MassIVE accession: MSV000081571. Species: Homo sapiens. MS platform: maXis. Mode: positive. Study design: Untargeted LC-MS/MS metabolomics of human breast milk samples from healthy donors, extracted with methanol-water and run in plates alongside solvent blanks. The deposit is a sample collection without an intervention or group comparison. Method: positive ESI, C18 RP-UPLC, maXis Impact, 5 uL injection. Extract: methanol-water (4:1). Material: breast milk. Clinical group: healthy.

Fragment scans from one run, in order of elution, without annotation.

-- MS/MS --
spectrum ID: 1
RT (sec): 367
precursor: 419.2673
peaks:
211.1012;1122
229.1098;2037
247.1216;5454
248.1231;465
265.1324;9999
266.1345;797
283.1417;1324
401.2620;208
419.2638;303

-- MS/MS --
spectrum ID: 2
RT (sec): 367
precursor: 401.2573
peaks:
120.9793;254
211.1006;1224
229.1111;2272
247.1206;5595
249.1272;276
249.1557;986
265.1344;9999
265.1869;254
266.1358;827
267.1256;274
283.1442;622
284.1505;435
309.1707;346
385.2797;413

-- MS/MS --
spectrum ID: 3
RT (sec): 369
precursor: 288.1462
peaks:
129.0249;363
135.0076;348
167.0203;425
170.0603;428
193.1624;374
211.1015;2778
229.1168;1662
233.1152;327
247.1220;4118
265.1322;9999
266.1371;1910
267.1461;399
270.9930;497
283.1419;726

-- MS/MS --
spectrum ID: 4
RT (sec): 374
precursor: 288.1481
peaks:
113.0591;603
151.1366;677
153.0198;663
158.1065;610
167.1463;1099
181.0391;724
211.1000;998
229.1135;1703
243.0686;737
247.1214;5976
255.9710;617
265.1324;9999
266.1355;1247
283.1376;1146

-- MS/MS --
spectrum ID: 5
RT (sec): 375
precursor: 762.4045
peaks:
96.0482;832
122.0611;1398
140.0687;1062
152.0679;2379
184.0755;1444
220.0348;1954
276.0636;1198
438.2971;1070
498.3128;667
516.3069;9999
517.3096;2863
528.3081;795
546.3102;2400
547.3188;837

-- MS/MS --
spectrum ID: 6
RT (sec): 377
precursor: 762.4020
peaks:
122.0585;893
152.0722;1163
184.0711;1660
188.0900;1930
220.0365;1678
220.0726;713
276.0630;1577
495.4594;857
498.2893;737
516.3074;9999
517.3074;3496
547.3209;1247
557.2134;767
564.3278;1349

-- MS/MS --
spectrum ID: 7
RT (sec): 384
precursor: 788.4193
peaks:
122.0581;787
140.0714;926
184.0708;2822
276.0627;1237
276.1235;857
464.3096;773
524.3124;1044
542.3231;9999
543.3318;1380
572.3293;861
573.3317;726
590.3602;704
603.5338;1141
605.5554;799

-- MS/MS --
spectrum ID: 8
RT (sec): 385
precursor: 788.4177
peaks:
122.0576;1278
184.0741;4606
220.0337;1140
257.1389;1029
275.1540;1795
276.0659;1763
464.3130;2018
511.3282;1592
524.3221;1061
542.3215;9999
543.3245;4108
572.3380;2568
603.5250;1330
605.5559;1337

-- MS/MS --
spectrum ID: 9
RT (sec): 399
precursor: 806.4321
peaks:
122.0589;795
140.0699;851
152.0705;3110
220.0357;2369
294.0765;1155
341.3041;9389
342.3073;1565
482.3267;931
542.3253;2403
560.3342;9999
561.3340;3921
590.3491;2116
608.3618;810
806.4352;934

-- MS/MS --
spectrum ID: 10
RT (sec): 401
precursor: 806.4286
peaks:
122.0612;731
152.0694;1529
153.0731;674
188.0916;680
220.0368;643
341.3056;9999
342.3078;1692
542.3222;2295
543.3281;660
560.3333;8910
561.3408;3693
590.3442;1294
608.3547;622
770.4177;645

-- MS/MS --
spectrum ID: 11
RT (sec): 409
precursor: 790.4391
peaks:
184.0727;5478
185.0730;1195
206.1012;1195
220.0358;1559
294.0695;1243
373.3480;872
527.3192;1133
544.3395;9999
545.3419;3091
545.8367;893
579.1368;996
592.3588;1078
603.5408;2988
604.5353;1009

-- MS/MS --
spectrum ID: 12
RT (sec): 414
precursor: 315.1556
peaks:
105.0350;656
165.0399;476
174.9879;504
201.0164;515
239.1313;1623
257.1442;3427
269.0780;565
271.0972;998
275.1537;9999
276.1578;742
291.1240;713
293.1294;473
293.1639;3574
309.1361;640

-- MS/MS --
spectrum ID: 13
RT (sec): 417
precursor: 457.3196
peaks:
239.1320;1686
257.1420;2326
258.1442;321
275.1526;9999
276.1564;1471
277.1830;587
293.1640;3857
294.1680;500
311.1762;265

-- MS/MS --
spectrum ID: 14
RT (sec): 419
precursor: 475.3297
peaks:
219.0207;311
239.1339;1200
240.1341;201
257.1410;2507
258.1454;306
275.1522;9999
275.3196;223
276.1562;1042
277.1615;235
293.1620;3562
294.1726;577
298.1726;209
311.1752;722
457.3131;232

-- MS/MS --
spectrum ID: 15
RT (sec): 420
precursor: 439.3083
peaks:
128.9829;206
201.1841;518
239.1315;1789
240.1326;321
241.1379;215
257.1429;2673
258.1455;467
275.1530;9999
275.2067;348
276.1553;949
277.1555;460
293.1618;4030
294.1733;460
311.1743;363

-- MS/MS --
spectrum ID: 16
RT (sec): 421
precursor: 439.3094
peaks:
201.1840;259
219.1935;213
239.1303;1826
257.1423;3195
266.2803;218
275.1527;9999
276.1544;1315
277.1587;211
293.1632;4406
294.1667;544
295.1648;214
311.1733;765

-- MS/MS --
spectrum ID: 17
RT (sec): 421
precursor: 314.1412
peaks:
152.0289;355
175.1736;319
178.9829;322
239.1292;2068
253.1412;344
257.1421;2330
258.1462;422
271.1038;474
275.1527;9999
276.1580;882
291.1287;671
293.1630;3657
294.1709;742
311.1709;576

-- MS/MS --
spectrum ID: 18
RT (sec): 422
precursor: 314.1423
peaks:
105.0329;891
119.0855;708
149.0586;1539
155.9638;447
162.9698;532
239.1284;2004
257.1412;1965
270.0821;458
275.1529;9999
276.1584;803
293.1626;4599
294.1654;1008
309.1358;839
311.1703;644

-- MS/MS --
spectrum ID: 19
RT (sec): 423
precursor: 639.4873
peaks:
184.0275;305
239.1293;1214
257.1410;2023
275.1525;9999
276.1549;1417
277.1576;354
277.1847;572
293.1638;3791
294.1657;351
295.1616;303
341.2044;368
383.0971;368
457.3221;773
458.3310;393

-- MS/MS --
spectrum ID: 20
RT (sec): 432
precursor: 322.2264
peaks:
95.0843;1194
112.9922;759
123.1184;924
131.0000;1269
149.0111;1991
167.0225;3486
223.0482;2597
267.1646;1265
268.1625;1102
285.1724;2191
285.2454;1265
303.1838;9999
304.1888;1122
305.1874;767

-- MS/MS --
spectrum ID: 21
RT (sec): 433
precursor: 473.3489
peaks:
112.0280;5600
131.0009;2323
149.0109;3964
167.0223;4123
217.1285;3798
223.0489;9999
267.1612;3076
285.1728;2372
285.2420;1898
303.1833;9491
322.2274;5488
322.7281;2424
359.2111;5771
377.2198;3549

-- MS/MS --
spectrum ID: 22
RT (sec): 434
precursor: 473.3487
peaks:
112.0255;1139
131.0018;3662
167.0231;3340
217.1316;1239
223.0493;3838
267.1628;1716
285.1735;2450
303.1845;9999
304.1796;1472
321.1927;1361
322.2243;3027
339.2139;1239
359.2115;3733
377.2280;2773

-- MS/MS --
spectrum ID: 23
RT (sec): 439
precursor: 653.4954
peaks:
130.1028;720
194.1126;766
285.1757;983
323.2492;674
325.2353;8788
326.2375;3610
329.9623;680
342.1567;731
351.2503;9999
352.2518;2468
401.1994;1052
602.0114;629
622.0386;674
651.4495;617

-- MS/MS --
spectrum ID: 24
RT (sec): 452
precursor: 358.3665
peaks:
102.1074;670
106.0886;518
123.1170;563
158.9976;426
163.0821;499
163.1382;568
247.9296;475
263.0839;416
270.9761;528
293.1783;435
313.1967;465
340.3631;1506
341.3567;685
358.3680;9999

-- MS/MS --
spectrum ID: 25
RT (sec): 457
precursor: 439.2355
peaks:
149.0192;593
178.9801;329
179.1381;366
191.0155;521
239.9305;366
241.0993;366
267.2950;313
319.1932;4641
320.2042;583
337.2054;9999
338.2057;1756
355.2145;2179
356.1592;316
356.2333;360

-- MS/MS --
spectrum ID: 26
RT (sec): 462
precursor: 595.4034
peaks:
299.1292;269
317.1791;9809
318.1825;2175
319.1557;345
319.1855;301
321.1665;248
335.1895;9999
336.1927;2323
337.1669;350
337.1938;498
339.1691;228
353.1923;269
358.2085;294

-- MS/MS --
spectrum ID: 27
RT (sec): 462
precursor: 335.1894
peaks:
153.9889;1058
164.9880;898
167.0000;1470
170.9958;959
174.9872;1531
185.0112;1324
187.0148;917
189.0061;2026
191.0002;1053
317.1789;9999
318.1776;2551
329.1223;997
333.1502;2073
335.1880;9467

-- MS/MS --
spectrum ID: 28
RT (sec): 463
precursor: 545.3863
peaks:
301.2053;288
317.1786;6508
318.1777;1333
335.1895;9999
336.1919;1421
337.1982;462
353.2042;331

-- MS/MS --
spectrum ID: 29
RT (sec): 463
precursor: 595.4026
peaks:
284.1460;269
299.1263;272
301.1438;296
301.1981;279
303.1845;205
317.1775;7914
317.2348;239
318.1807;701
319.1558;956
321.1594;311
335.1892;9999
336.1918;1737
337.1649;354
353.1956;330

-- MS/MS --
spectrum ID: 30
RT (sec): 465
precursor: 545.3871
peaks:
181.0341;236
317.1766;7538
318.1807;983
319.1844;858
335.1891;9999
336.1937;1941
337.1965;934
353.1933;268
358.2067;229

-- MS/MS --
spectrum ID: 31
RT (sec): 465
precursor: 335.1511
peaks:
140.9857;1511
142.9809;1540
146.9965;1061
148.9974;1133
159.0102;1043
165.0087;1637
167.0331;1145
183.0319;2189
189.0036;2331
227.0557;1571
317.1772;9999
318.1779;1732
319.1901;1468
331.1337;1583

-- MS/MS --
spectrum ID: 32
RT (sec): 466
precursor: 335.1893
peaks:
151.0069;925
153.0174;915
157.0136;1094
166.9831;848
174.9908;1350
177.0184;818
186.9856;874
189.0041;1544
190.9976;1196
275.0749;823
317.1790;8671
318.1850;1395
333.1497;869
335.1871;9999

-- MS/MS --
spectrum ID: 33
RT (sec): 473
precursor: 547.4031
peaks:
293.1817;1649
294.1823;271
311.1890;9999
312.1927;1411
329.1992;9242
330.2022;1041
331.1999;285

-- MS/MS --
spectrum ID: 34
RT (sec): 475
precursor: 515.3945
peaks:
112.0268;4260
149.0121;3877
167.0224;3027
223.0507;9584
231.1431;9940
240.1483;2344
295.1984;2900
313.2050;4978
313.2726;2037
331.2151;9999
350.2570;5624
350.7580;2951
387.2398;8925
405.2499;2517

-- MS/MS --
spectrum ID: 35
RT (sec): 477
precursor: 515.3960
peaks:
112.0262;2783
131.0012;1932
149.0108;2095
167.0225;1987
223.0478;8983
231.1418;5454
295.1991;2459
313.2040;3051
313.2725;2048
331.2162;9999
332.2183;1622
350.2557;5771
387.2416;5605
405.2518;2754

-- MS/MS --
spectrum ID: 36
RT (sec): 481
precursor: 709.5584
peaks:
184.0714;342
343.1929;384
353.2652;9999
354.2711;1265
355.2749;246
361.2073;230
376.3177;224
379.2804;7665
380.2852;1159
381.3037;275

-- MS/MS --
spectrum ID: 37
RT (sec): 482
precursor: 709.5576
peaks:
184.0727;232
188.9457;231
337.1625;392
337.2094;285
343.1876;213
353.2651;9999
354.2719;1050
355.2113;235
355.2671;256
379.2815;7489
380.2858;1354
381.2849;258

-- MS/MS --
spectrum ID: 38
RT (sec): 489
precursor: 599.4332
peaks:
319.1955;2949
320.1984;615
321.2020;220
321.2262;440
337.2044;9999
338.2081;2010
339.2073;355
355.2161;1822
356.2204;672

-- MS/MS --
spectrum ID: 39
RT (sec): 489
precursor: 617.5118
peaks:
189.0072;972
239.0567;970
313.2721;1065
333.1497;895
334.1644;1872
335.1660;6635
336.1674;810
337.1656;4314
338.1680;1249
339.1644;1566
352.1805;889
353.1811;829
540.0055;1820
617.5106;9999

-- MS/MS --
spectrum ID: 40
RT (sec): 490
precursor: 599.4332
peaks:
319.1943;2391
320.1972;438
321.2265;211
337.2056;9999
338.2089;1763
339.2072;378
355.2149;2308
356.2182;447

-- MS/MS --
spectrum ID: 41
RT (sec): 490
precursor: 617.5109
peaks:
190.9985;1546
203.0196;1489
225.0434;1848
239.0547;1400
333.1488;1905
334.1731;3288
335.1674;7690
336.1714;1501
337.1672;6318
352.1777;1501
477.9916;1586
540.0060;2810
558.0112;1528
617.5089;9999

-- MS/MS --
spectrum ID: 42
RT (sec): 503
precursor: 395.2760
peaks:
116.9826;4504
130.9976;2986
145.0167;3064
149.0077;2617
156.9786;2697
157.0157;2837
158.9941;4030
170.9959;4829
173.0115;6655
174.9890;9999
176.9847;2959
177.0046;6201
189.0038;9291
367.1949;3603

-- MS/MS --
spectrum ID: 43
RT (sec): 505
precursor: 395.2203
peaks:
118.9657;1878
130.9997;3742
157.0169;2098
170.9975;2005
173.0103;2798
174.9900;9999
176.9834;1899
177.0040;2005
181.0539;1955
189.0038;6039
191.0172;2087
199.0258;1955
203.0197;2455
367.1983;3261

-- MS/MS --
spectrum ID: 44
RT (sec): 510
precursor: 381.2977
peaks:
142.9995;2719
149.0101;2798
156.9783;2507
159.0098;2644
170.9935;3257
174.9899;6835
176.9870;2519
181.0517;3091
185.0084;5185
187.0084;2400
189.0045;9999
191.0007;3401
199.0251;4394
203.0201;5678

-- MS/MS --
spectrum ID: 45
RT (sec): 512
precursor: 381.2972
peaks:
140.9841;2573
142.9984;3674
149.0106;2204
157.0152;3325
161.0098;3708
170.9965;4680
174.9887;4826
185.0125;3684
187.0046;2357
189.0045;9999
190.9996;2986
195.0654;2300
199.0275;4030
203.0217;5244

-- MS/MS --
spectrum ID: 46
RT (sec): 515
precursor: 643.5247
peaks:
94.0742;490
123.0816;422
125.0587;414
133.9804;450
171.0154;635
184.0709;2235
199.0215;438
257.2067;410
268.2763;410
339.2882;695
340.2913;438
455.3765;442
641.4270;1511
643.5254;9999

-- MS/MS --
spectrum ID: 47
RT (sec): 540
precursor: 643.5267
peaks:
117.0901;574
141.0891;574
155.0200;649
185.0084;560
191.0821;574
215.0939;642
339.2953;1017
361.2688;676
365.1130;751
385.8820;826
391.3016;676
529.1508;574
583.2843;615
643.5267;9999

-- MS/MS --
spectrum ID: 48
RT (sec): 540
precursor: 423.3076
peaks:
116.9761;887
118.9797;1136
158.9934;786
161.0106;980
167.0345;1036
174.9906;3381
177.0051;1741
185.0105;1390
187.0258;1060
189.0030;2301
191.0274;1040
199.0270;1052
313.2733;1850
423.3086;9999

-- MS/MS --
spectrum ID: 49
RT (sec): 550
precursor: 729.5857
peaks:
101.0935;254
138.1354;291
157.1171;276
184.0732;9999
237.1208;251
274.0926;262
307.3044;258
337.2768;867
338.2770;692
339.2883;754
365.1054;445
365.3053;320
563.3793;251
587.5426;364

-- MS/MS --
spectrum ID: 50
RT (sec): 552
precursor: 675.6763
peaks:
111.0770;255
111.1159;366
128.1058;571
137.1294;257
149.1334;684
156.1386;266
184.0733;9999
185.0761;1131
240.2325;387
251.2329;332
303.3046;1605
321.3158;1528
338.3422;6069
339.3463;1233

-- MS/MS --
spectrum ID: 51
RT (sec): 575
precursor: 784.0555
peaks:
115.0790;268
175.1306;273
184.0725;9999
185.0750;264
371.2497;241
389.2504;256
447.2963;409
505.3343;598
563.3735;469
617.5037;253
621.4332;399
679.4636;468
737.5042;515
738.5002;341

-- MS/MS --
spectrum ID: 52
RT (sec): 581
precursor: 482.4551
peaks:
185.1178;255
224.2058;282
228.2275;376
236.2381;1786
237.2384;423
252.2677;879
253.2724;593
256.2632;345
264.2688;9999
265.2730;1710
266.2755;517
282.2817;1034
284.2923;264
480.5154;5258

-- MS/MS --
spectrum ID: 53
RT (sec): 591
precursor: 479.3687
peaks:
109.1024;4375
146.1015;3322
163.1488;3156
189.0063;3059
225.1454;3222
228.2398;3191
229.1041;3288
253.0407;3257
270.2783;3420
295.2573;3125
329.1990;3718
342.2304;6708
477.2771;3288
479.3698;9999

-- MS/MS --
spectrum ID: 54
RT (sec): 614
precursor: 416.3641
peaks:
149.0955;239
150.0666;1738
151.0747;9999
152.0810;958
159.0812;407
163.0740;235
164.0830;408
165.0906;251
173.1025;233
177.0897;752
191.1053;2790
192.1100;377
205.1190;403
416.3675;2241

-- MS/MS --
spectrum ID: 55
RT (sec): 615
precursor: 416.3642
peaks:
107.0481;236
122.0704;271
123.0795;626
135.0810;413
149.0959;237
150.0674;2512
151.0751;9999
152.0801;1379
164.0835;330
177.0918;895
191.1061;2671
192.1116;335
205.1227;468
416.3653;1632

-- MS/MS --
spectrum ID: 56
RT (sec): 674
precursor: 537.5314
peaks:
95.0861;263
133.9732;281
135.1132;213
254.2493;410
281.2906;1047
282.2778;9999
283.2798;1072
299.3042;1349
535.3344;244
